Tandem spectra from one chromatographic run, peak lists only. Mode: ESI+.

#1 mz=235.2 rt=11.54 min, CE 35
{m=86.1 h=100}

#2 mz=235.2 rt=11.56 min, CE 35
{m=86.1 h=100}

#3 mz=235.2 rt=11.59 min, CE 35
{m=86.1 h=100}

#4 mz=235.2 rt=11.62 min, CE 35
{m=86.1 h=100}

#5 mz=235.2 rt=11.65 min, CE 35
{m=86.1 h=100}

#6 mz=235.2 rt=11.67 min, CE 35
{m=86.1 h=100}

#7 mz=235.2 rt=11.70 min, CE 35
{m=86.1 h=100}

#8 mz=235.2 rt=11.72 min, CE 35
{m=86.1 h=100}

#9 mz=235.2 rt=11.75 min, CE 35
{m=86.1 h=100}

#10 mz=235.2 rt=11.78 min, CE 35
{m=86.1 h=100}

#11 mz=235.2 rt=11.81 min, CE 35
{m=86.1 h=100}

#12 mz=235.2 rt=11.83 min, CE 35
{m=86.1 h=100}

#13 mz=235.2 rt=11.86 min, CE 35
{m=86.1 h=100}

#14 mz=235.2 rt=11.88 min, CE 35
{m=86.1 h=100}

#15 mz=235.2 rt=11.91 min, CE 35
{m=86.1 h=100}

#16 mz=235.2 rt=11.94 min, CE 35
{m=86.1 h=100}

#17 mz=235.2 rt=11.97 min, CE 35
{m=86.1 h=100}

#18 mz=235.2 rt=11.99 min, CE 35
{m=86.1 h=100}

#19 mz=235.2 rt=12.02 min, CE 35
{m=86.1 h=100}

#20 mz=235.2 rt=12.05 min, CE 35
{m=86.1 h=100}

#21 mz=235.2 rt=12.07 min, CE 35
{m=86.1 h=100}

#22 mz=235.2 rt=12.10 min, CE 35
{m=86.1 h=100}

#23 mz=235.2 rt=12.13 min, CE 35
{m=86.1 h=100}

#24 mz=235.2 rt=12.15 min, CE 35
{m=86.1 h=100}

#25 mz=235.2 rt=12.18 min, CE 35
{m=86.1 h=100}

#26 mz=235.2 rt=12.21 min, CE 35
{m=86.1 h=100}

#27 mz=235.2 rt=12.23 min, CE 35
{m=86.1 h=100}

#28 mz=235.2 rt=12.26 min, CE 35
{m=86.1 h=100}

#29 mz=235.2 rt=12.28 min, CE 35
{m=86.1 h=100}

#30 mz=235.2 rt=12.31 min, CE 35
{m=86.1 h=100}

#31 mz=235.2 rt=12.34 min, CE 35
{m=86.1 h=100}

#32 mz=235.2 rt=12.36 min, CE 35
{m=86.1 h=100}

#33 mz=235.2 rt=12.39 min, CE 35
{m=86.1 h=100}

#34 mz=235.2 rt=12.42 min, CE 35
{m=86.1 h=100}

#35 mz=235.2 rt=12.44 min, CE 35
{m=86.1 h=100}

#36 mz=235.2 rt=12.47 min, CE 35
{m=86.1 h=100}

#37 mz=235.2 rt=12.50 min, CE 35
{m=86.1 h=100}

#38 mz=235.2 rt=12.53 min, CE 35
{m=86.1 h=100}

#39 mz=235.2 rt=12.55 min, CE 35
{m=86.1 h=100}

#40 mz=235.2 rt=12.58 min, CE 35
{m=86.1 h=100}

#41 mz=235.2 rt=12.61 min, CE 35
{m=86.1 h=100}

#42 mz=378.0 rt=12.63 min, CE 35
{m=310.0 h=100}

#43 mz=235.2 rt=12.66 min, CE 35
{m=86.1 h=100}

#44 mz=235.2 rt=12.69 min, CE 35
{m=86.1 h=100}

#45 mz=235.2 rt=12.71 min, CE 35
{m=86.1 h=100}

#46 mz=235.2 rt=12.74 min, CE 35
{m=86.1 h=100}

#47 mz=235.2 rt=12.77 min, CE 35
{m=86.1 h=100}

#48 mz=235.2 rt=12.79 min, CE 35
{m=86.1 h=100}

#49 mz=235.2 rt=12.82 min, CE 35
{m=86.1 h=100}

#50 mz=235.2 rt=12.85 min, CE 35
{m=86.1 h=100}

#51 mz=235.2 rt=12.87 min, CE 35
{m=86.1 h=100}

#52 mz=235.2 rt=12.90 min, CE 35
{m=86.1 h=100}

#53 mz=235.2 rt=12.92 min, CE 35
{m=86.1 h=100}

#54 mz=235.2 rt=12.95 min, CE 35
{m=86.1 h=100}

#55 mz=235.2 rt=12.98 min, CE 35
{m=86.1 h=100}

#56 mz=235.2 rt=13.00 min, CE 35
{m=86.1 h=100}

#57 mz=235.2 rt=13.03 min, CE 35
{m=86.1 h=100}

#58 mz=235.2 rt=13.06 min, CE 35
{m=86.1 h=100}

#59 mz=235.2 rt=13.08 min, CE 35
{m=86.2 h=100}

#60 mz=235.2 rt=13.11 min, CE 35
{m=86.1 h=100}

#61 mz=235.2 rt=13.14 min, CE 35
{m=86.1 h=100}

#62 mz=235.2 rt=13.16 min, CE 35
{m=86.1 h=100}

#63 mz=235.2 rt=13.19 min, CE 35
{m=86.1 h=100}

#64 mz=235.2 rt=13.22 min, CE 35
{m=86.1 h=100}

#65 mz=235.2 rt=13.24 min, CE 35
{m=86.1 h=100}

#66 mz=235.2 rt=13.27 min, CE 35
{m=86.1 h=100}

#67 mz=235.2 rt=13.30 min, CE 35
{m=86.1 h=100}

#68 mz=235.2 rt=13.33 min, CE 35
{m=86.1 h=100}

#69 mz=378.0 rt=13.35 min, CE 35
{m=310.0 h=100}

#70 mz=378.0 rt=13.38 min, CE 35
{m=310.0 h=100}

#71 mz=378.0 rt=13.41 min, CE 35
{m=310.0 h=100}

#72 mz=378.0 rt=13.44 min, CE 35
{m=310.0 h=100}

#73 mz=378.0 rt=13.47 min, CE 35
{m=310.0 h=100}

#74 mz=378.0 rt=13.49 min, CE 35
{m=310.0 h=100}

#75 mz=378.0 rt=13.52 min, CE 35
{m=310.0 h=100}

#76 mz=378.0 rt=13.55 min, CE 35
{m=310.0 h=100}

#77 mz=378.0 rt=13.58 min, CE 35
{m=309.9 h=100}

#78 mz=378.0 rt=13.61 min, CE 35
{m=310.0 h=100}

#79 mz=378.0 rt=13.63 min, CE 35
{m=309.9 h=100}

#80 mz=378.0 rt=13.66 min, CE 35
{m=310.0 h=100}

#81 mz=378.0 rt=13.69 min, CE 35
{m=310.0 h=100}

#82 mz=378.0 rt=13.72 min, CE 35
{m=309.9 h=100}

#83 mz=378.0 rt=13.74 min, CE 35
{m=310.0 h=100}

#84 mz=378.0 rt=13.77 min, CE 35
{m=310.0 h=100}

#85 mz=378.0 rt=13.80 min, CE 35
{m=310.0 h=100}

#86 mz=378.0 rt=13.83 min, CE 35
{m=310.0 h=100}

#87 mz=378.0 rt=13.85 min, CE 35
{m=310.0 h=100}

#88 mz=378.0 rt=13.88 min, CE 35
{m=309.9 h=100}

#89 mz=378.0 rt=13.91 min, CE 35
{m=310.0 h=100}

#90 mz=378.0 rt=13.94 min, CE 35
{m=310.0 h=100}

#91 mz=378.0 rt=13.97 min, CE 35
{m=310.0 h=100}

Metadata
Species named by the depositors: Jatropha curcas
MS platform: LTQ-FT (Thermo Fisher Scientific)
Run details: isolate: KDRI2022_MSR1_SSP003; organism: Jatropha curcas; tissue: leaf
Dataset: Jatropha curcas leaf metabolite analysis
